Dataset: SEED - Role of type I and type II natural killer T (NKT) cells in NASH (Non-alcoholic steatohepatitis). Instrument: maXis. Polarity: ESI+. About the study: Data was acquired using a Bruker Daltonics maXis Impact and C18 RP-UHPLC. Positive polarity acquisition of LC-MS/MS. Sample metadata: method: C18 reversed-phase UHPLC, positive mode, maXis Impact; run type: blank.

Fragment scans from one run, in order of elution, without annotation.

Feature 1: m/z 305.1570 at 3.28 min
260.917 9
263.904 14
305.157 100

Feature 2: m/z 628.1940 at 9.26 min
73.048 13
223.064 61
225.045 21
281.052 15
285.010 37
286.011 14
297.082 12
299.062 55
300.061 15
355.070 100
356.071 32
357.067 22
359.029 27
371.103 26

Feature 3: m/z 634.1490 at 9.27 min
223.061 27
224.065 13
225.063 14
282.051 15
287.006 14
300.066 12
301.055 11
355.067 11
356.073 30
357.072 48
358.069 37
359.066 13
432.098 11
634.153 100

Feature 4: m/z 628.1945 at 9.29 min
73.047 11
223.064 72
224.064 22
225.044 25
281.052 19
285.010 32
286.010 12
299.062 45
300.061 15
355.070 100
356.069 38
357.068 19
359.026 22
371.099 25

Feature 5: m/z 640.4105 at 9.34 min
87.045 13
617.395 7
617.908 5
640.411 100

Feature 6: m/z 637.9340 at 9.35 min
87.045 65
158.963 20
226.951 28
617.412 58
617.914 21
635.154 100
636.156 40

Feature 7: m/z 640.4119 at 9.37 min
87.045 15
617.405 4
617.905 6
638.146 4
640.411 100

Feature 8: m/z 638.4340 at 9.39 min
87.045 100
203.128 33
617.413 43

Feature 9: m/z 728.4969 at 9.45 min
117.093 5
291.218 6
728.497 100

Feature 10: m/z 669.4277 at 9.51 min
87.045 24
646.432 4
646.927 6
669.433 100

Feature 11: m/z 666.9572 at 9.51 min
87.044 100
145.086 35
203.132 32
646.928 57

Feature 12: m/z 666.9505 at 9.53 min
87.045 100
203.131 67
226.950 46
646.425 59
646.939 47
647.432 45

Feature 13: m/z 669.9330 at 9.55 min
87.043 22
352.834 5
646.428 10
669.931 100

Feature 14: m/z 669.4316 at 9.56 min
87.045 16
184.891 5
417.249 5
646.434 4
646.930 11
669.432 100

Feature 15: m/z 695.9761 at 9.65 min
87.045 100
203.127 30
675.461 31
675.951 26

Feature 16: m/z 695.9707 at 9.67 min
87.046 100
90.978 28
203.128 33
591.376 32
675.451 58

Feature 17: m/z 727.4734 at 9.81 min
87.046 12
88.047 3
203.126 6
261.168 5
725.500 6
727.474 100

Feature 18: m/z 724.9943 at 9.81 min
87.045 100
203.125 73
261.172 53

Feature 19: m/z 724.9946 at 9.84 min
87.045 100
203.128 23
704.474 17

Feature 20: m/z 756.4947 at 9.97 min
87.045 15
200.118 4
203.128 10
733.489 3
756.495 100

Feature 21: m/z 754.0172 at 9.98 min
87.046 100
200.121 24
203.130 28
733.495 52
733.993 32

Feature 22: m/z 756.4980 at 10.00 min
87.045 17
145.088 3
200.121 2
203.128 7
733.990 3
756.496 100

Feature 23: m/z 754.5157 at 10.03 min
87.046 100
117.091 28
203.127 29
255.158 15

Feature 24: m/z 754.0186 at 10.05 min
87.045 100
88.048 15
117.092 19
145.086 22
203.126 22
733.492 28

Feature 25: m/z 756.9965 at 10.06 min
87.045 15
200.120 5
203.126 8
226.949 5
261.174 5
733.499 4
756.997 100

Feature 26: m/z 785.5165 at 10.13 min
87.045 24
203.128 4
226.950 4
763.021 3
783.536 5
785.517 100

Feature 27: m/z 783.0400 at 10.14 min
87.045 100
200.121 64
203.128 44

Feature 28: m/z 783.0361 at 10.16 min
87.044 100
117.091 19
203.128 35
762.514 18

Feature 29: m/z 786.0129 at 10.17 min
87.044 14
88.047 4
203.128 5
457.278 3
649.406 4
783.539 3
786.018 100

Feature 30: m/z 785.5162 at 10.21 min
87.045 29
117.090 4
200.120 3
203.130 7
261.175 3
341.195 3
782.143 3
782.204 6
783.185 16
783.848 3
785.517 100
